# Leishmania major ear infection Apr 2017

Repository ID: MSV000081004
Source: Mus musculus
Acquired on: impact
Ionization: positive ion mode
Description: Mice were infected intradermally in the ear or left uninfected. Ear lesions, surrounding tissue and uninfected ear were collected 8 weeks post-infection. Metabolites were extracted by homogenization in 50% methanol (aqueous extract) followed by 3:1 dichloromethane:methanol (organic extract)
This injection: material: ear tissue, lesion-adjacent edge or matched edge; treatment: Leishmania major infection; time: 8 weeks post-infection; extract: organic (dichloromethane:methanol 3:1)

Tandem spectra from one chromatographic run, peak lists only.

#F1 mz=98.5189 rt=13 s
    76.9881 = 15
    79.0287 = 25
    80.9910 = 14
    84.0117 = 21
    85.9897 = 21
    86.0132 = 42
    86.9748 = 19
    87.0111 = 100
    90.9557 = 13
    93.0087 = 18
    96.0009 = 21
    96.0168 = 60
    97.0158 = 17

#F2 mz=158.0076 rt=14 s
    79.0041 = 12
    84.0518 = 6
    86.9992 = 7
    90.9532 = 11
    91.0069 = 11
    94.0091 = 6
    97.0144 = 56
    97.9772 = 11
    99.0218 = 8
    104.0017 = 8
    106.9697 = 6
    106.9983 = 24
    124.9813 = 25
    125.0062 = 14
    125.9825 = 6
    133.9861 = 27
    134.9875 = 12
    140.1278 = 8
    140.1443 = 8
    142.9893 = 100
    143.9951 = 6
    152.9588 = 8

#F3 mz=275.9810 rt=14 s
    84.0897 = 12
    84.9663 = 19
    85.0894 = 12
    120.9865 = 8
    130.9361 = 10
    144.0966 = 9
    158.9018 = 7
    158.9392 = 7
    171.9654 = 10
    198.9390 = 20
    202.9282 = 8
    203.9429 = 20
    204.9529 = 16
    206.0894 = 15
    209.9507 = 7
    213.9257 = 18
    215.0297 = 7
    216.9357 = 8
    234.9576 = 100
    236.9538 = 25
    238.9504 = 8
    252.9653 = 70

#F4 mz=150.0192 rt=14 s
    79.0057 = 20
    79.0627 = 21
    82.0202 = 55
    84.9657 = 18
    87.0001 = 58
    88.0207 = 10
    89.0023 = 11
    100.0299 = 54
    105.0090 = 69
    106.0119 = 18
    107.0549 = 15
    110.0130 = 38
    118.0403 = 45
    118.9889 = 10
    122.0250 = 39
    123.0209 = 100
    125.9949 = 25
    128.0245 = 53
    134.9992 = 62
    139.9860 = 11
    144.0058 = 26
    146.0325 = 23

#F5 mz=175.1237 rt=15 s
    84.0855 = 4
    84.9671 = 4
    87.0000 = 6
    88.0826 = 4
    96.9952 = 4
    97.0137 = 6
    97.0811 = 4
    98.0651 = 4
    105.0103 = 9
    110.0828 = 5
    112.0933 = 10
    114.1076 = 5
    116.0758 = 37
    123.0195 = 11
    125.0097 = 5
    128.0226 = 7
    130.1013 = 45
    156.9826 = 4
    158.0997 = 15
    163.9884 = 4
    164.9896 = 4
    175.1239 = 100

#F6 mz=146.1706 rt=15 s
    84.0519 = 18
    84.0883 = 100
    85.0919 = 3
    86.9620 = 3
    88.0050 = 5
    95.0935 = 2
    98.1027 = 3
    102.9793 = 3
    105.0082 = 3
    107.0795 = 3
    110.0045 = 3
    112.0908 = 3
    112.1186 = 26
    118.0426 = 3
    119.0244 = 3
    127.1002 = 3
    129.1463 = 14
    130.0559 = 5
    130.0928 = 5
    134.9836 = 3
    142.9887 = 9
    146.1703 = 15

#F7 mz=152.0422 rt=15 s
    82.0224 = 27
    83.0239 = 8
    84.0528 = 7
    87.0000 = 79
    87.9957 = 6
    88.0433 = 5
    93.0247 = 5
    96.9972 = 13
    100.0317 = 42
    101.0356 = 5
    105.0098 = 100
    106.0101 = 9
    107.0108 = 11
    110.0133 = 11
    117.9943 = 4
    118.0396 = 38
    123.0190 = 32
    125.0012 = 5
    128.0258 = 32
    130.0249 = 6
    146.0082 = 5
    146.0350 = 22

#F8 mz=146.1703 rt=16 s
    76.0931 = 3
    81.0639 = 3
    84.0515 = 61
    84.0882 = 100
    84.9646 = 6
    85.0347 = 7
    85.0922 = 2
    86.1058 = 3
    87.0486 = 4
    95.0561 = 3
    97.0118 = 3
    100.1206 = 3
    102.0136 = 3
    102.0657 = 3
    112.0858 = 4
    112.1181 = 21
    129.1450 = 4
    130.0553 = 10
    130.0934 = 5
    137.0370 = 3
    140.9705 = 3
    146.1673 = 7

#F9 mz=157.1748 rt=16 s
    82.0590 = 29
    83.0234 = 4
    83.0669 = 40
    84.0583 = 5
    84.0872 = 17
    93.0502 = 22
    98.9903 = 4
    100.0303 = 12
    105.0095 = 12
    110.0773 = 100
    111.0806 = 7
    112.0600 = 5
    118.0476 = 5
    123.1231 = 4
    124.9978 = 5
    129.0708 = 4
    134.9900 = 4
    140.1496 = 48
    141.0560 = 6
    141.1511 = 7
    142.1540 = 4
    157.1747 = 46

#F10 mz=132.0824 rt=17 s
    84.0502 = 2
    85.0661 = 2
    86.0583 = 2
    86.0758 = 2
    86.1035 = 97
    87.0344 = 3
    87.0628 = 17
    87.0880 = 9
    87.1039 = 2
    88.0273 = 3
    88.0849 = 2
    88.9974 = 2
    90.0621 = 100
    91.0648 = 4
    98.9887 = 2
    102.0984 = 11
    114.0710 = 2
    115.0542 = 4
    116.0769 = 6
    117.0042 = 3
    128.8316 = 2
    132.0818 = 93

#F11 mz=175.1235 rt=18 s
    84.0878 = 2
    84.9669 = 4
    88.9604 = 3
    97.0819 = 1
    98.0678 = 6
    98.1001 = 2
    98.9941 = 2
    112.0952 = 2
    114.0643 = 1
    116.0776 = 39
    117.0790 = 6
    118.0398 = 2
    118.0943 = 2
    130.1033 = 37
    131.0087 = 3
    131.1094 = 5
    137.0192 = 2
    140.0142 = 2
    151.0042 = 1
    158.0956 = 10
    159.0758 = 2
    175.1240 = 100

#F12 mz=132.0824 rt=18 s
    74.9851 = 1
    84.9657 = 4
    85.0539 = 3
    86.1039 = 100
    86.9947 = 3
    87.0619 = 8
    87.0897 = 3
    87.1071 = 6
    87.9873 = 1
    88.0302 = 2
    88.9583 = 1
    90.0612 = 52
    90.9521 = 2
    91.0668 = 4
    102.0971 = 2
    114.0734 = 4
    115.0596 = 6
    115.0939 = 1
    116.0411 = 2
    116.0814 = 4
    116.9938 = 2
    132.0822 = 64

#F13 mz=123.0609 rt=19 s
    74.9402 = 1
    77.0367 = 1
    78.0149 = 1
    78.0415 = 11
    79.0496 = 1
    80.0567 = 55
    81.0576 = 2
    87.0615 = 1
    92.9562 = 1
    94.0731 = 1
    95.0540 = 1
    96.0516 = 24
    96.9991 = 1
    97.0526 = 4
    105.0756 = 1
    108.0201 = 1
    123.0612 = 100

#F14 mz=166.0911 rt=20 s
    79.0617 = 5
    84.9662 = 11
    91.0618 = 3
    93.0781 = 3
    95.0564 = 4
    102.9775 = 2
    103.0610 = 40
    104.0635 = 3
    105.0499 = 3
    107.0552 = 2
    118.0712 = 1
    119.0599 = 1
    119.0810 = 2
    120.0865 = 100
    121.0882 = 8
    123.0499 = 2
    166.0909 = 2

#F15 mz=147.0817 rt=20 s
    77.0433 = 1
    82.0662 = 2
    84.0518 = 100
    84.0891 = 28
    84.9655 = 3
    85.0340 = 4
    85.0533 = 4
    85.0888 = 1
    86.0699 = 1
    86.9986 = 2
    87.0497 = 2
    91.0620 = 1
    100.9994 = 2
    101.0286 = 2
    102.0632 = 2
    103.0584 = 1
    112.1220 = 2
    130.0559 = 22
    130.0899 = 2
    137.0460 = 2
    144.9906 = 2
    147.0812 = 3

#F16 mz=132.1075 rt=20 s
    84.9420 = 1
    84.9681 = 11
    85.0516 = 1
    85.0910 = 1
    86.0666 = 2
    86.1037 = 100
    87.0639 = 6
    88.0479 = 2
    90.0621 = 47
    91.0704 = 2
    92.0196 = 1
    93.0205 = 2
    102.9804 = 3
    103.0558 = 1
    107.0669 = 2
    114.0717 = 1
    115.0734 = 1
    115.9726 = 2
    116.0785 = 2
    119.9269 = 1
    120.9853 = 1
    124.9787 = 2

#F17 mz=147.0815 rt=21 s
    74.9839 = 2
    84.0518 = 100
    84.0881 = 53
    84.9667 = 10
    85.0547 = 6
    85.0703 = 4
    86.0674 = 2
    86.1034 = 2
    87.0001 = 2
    87.0254 = 2
    88.9561 = 2
    97.0154 = 4
    99.0361 = 2
    102.0596 = 3
    102.9756 = 2
    105.0150 = 2
    116.9782 = 2
    124.0184 = 3
    130.0554 = 15
    130.0932 = 8
    135.0008 = 2
    147.0849 = 4

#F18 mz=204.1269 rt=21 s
    84.0499 = 6
    84.0871 = 7
    84.9676 = 21
    85.0353 = 100
    102.9774 = 19
    110.9874 = 7
    112.1179 = 12
    113.0507 = 6
    119.9625 = 6
    120.0010 = 7
    120.9855 = 6
    122.9761 = 6
    140.9881 = 11
    144.1071 = 9
    160.9915 = 13
    165.9901 = 10
    174.9693 = 7
    174.9897 = 16
    176.9867 = 15
    190.9707 = 9
    194.1009 = 8
    200.9899 = 8

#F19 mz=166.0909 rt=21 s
    77.0473 = 1
    79.0043 = 1
    79.0622 = 7
    84.9667 = 15
    91.0596 = 4
    93.0777 = 9
    95.0564 = 4
    102.9771 = 3
    103.0604 = 52
    104.0642 = 6
    105.0506 = 4
    105.0778 = 1
    106.9989 = 1
    107.0545 = 3
    120.0868 = 100
    120.9860 = 1
    121.0907 = 8
    123.0485 = 2
    131.0554 = 1
    138.9989 = 1
    157.0119 = 2
    166.0941 = 1

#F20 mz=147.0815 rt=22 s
    79.0614 = 3
    84.0517 = 100
    84.0882 = 49
    84.9651 = 7
    85.0566 = 7
    85.0932 = 7
    86.9601 = 2
    96.0843 = 2
    97.0150 = 4
    98.9951 = 2
    101.0289 = 3
    102.0605 = 7
    102.9754 = 3
    106.9977 = 6
    119.0533 = 4
    120.0861 = 4
    125.0100 = 4
    130.0546 = 22
    130.0929 = 3
    136.9560 = 3
    137.0457 = 3
    144.9907 = 3

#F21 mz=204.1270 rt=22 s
    84.0871 = 11
    84.9665 = 30
    85.0358 = 100
    102.9778 = 12
    104.0036 = 6
    112.1152 = 12
    113.9682 = 8
    118.0772 = 6
    123.0146 = 6
    135.0100 = 6
    138.9959 = 7
    141.9984 = 6
    144.0696 = 6
    145.0544 = 7
    153.0130 = 6
    158.0195 = 7
    158.9918 = 10
    160.9520 = 6
    164.9758 = 12
    174.9870 = 14
    184.9717 = 10
    204.1274 = 23

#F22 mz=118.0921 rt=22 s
    74.9381 = 3
    76.9358 = 2
    76.9894 = 2
    77.0689 = 3
    84.0879 = 2
    84.9675 = 9
    86.9587 = 2
    88.9959 = 2
    91.0619 = 2
    94.9976 = 4
    95.0551 = 2
    95.0747 = 1
    96.9984 = 3
    102.0557 = 2
    103.0603 = 21
    103.9998 = 12
    104.9163 = 1
    105.0113 = 3
    118.0926 = 100

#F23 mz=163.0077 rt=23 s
    82.0372 = 8
    84.0352 = 8
    84.0514 = 49
    84.9669 = 100
    88.9577 = 12
    94.9534 = 8
    98.9831 = 8
    102.0950 = 27
    103.0456 = 13
    104.0034 = 8
    104.9999 = 9
    117.9803 = 8
    120.0846 = 18
    121.0547 = 15
    123.0001 = 7
    133.9810 = 23
    136.9385 = 9
    142.9892 = 34
    148.9987 = 7
    152.0265 = 9
    152.9604 = 14
    157.0064 = 7

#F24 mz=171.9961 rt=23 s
    78.0217 = 6
    84.9668 = 100
    86.9613 = 7
    88.9596 = 8
    93.0470 = 5
    94.9983 = 6
    102.9778 = 34
    105.9419 = 7
    114.0979 = 6
    116.9183 = 4
    116.9400 = 6
    116.9820 = 11
    124.0824 = 4
    125.9918 = 5
    130.0606 = 4
    134.9521 = 8
    140.9898 = 6
    146.9619 = 5
    152.9569 = 23
    153.9588 = 7
    156.9770 = 10
    159.9747 = 5

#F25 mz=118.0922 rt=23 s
    77.9889 = 6
    84.9660 = 37
    85.9663 = 3
    86.9599 = 3
    86.9979 = 11
    91.0608 = 4
    92.0664 = 3
    95.0658 = 4
    100.9502 = 3
    101.0163 = 2
    103.0459 = 2
    103.0613 = 13
    104.0003 = 26
    104.0559 = 5
    105.0092 = 8
    105.0488 = 6
    113.0060 = 2
    118.0922 = 100

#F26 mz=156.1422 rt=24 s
    78.9875 = 14
    79.0055 = 19
    82.0359 = 15
    83.0684 = 21
    92.9555 = 17
    95.0600 = 11
    95.9941 = 11
    97.0151 = 10
    104.0039 = 33
    105.0001 = 13
    106.9694 = 11
    110.0770 = 37
    110.9806 = 10
    113.0268 = 10
    125.0091 = 16
    129.0307 = 11
    133.9849 = 36
    140.1443 = 14
    141.0595 = 16
    142.9896 = 100
    143.9891 = 15
    153.9554 = 11

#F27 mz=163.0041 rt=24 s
    81.9691 = 10
    84.0520 = 26
    84.9668 = 100
    85.0369 = 20
    88.9612 = 11
    92.9630 = 13
    94.9699 = 11
    98.9846 = 10
    103.0461 = 13
    105.0008 = 11
    105.9971 = 9
    120.0841 = 16
    120.9836 = 11
    123.0038 = 12
    133.9865 = 11
    134.9407 = 12
    136.9579 = 13
    142.9565 = 9
    142.9902 = 39
    143.9732 = 13
    144.0002 = 11
    159.0274 = 9

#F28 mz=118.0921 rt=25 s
    76.9359 = 7
    84.9676 = 24
    91.0367 = 9
    91.0584 = 20
    95.0009 = 22
    96.9969 = 5
    98.9443 = 5
    101.9471 = 7
    102.9230 = 7
    103.0603 = 45
    103.9334 = 4
    104.0023 = 65
    105.0520 = 20
    105.9977 = 11
    113.0059 = 10
    113.1055 = 7
    118.0921 = 100

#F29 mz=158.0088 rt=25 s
    74.9373 = 7
    79.0040 = 7
    80.0585 = 7
    84.9668 = 43
    85.0724 = 7
    97.0141 = 34
    97.9798 = 8
    102.9760 = 9
    104.0029 = 20
    113.9699 = 12
    115.9729 = 20
    116.9835 = 19
    119.0270 = 7
    125.0083 = 16
    133.9829 = 59
    134.9830 = 28
    140.1515 = 14
    142.9907 = 100
    143.9955 = 8
    149.0103 = 9
    151.9987 = 8
    152.9681 = 12

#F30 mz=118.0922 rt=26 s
    74.9596 = 6
    84.9662 = 42
    85.9938 = 5
    90.9518 = 5
    91.0593 = 7
    93.0775 = 6
    94.9967 = 31
    97.0008 = 11
    98.9947 = 5
    102.9798 = 11
    103.0610 = 11
    104.0031 = 57
    105.0534 = 6
    108.9625 = 6
    113.0025 = 12
    118.0910 = 100
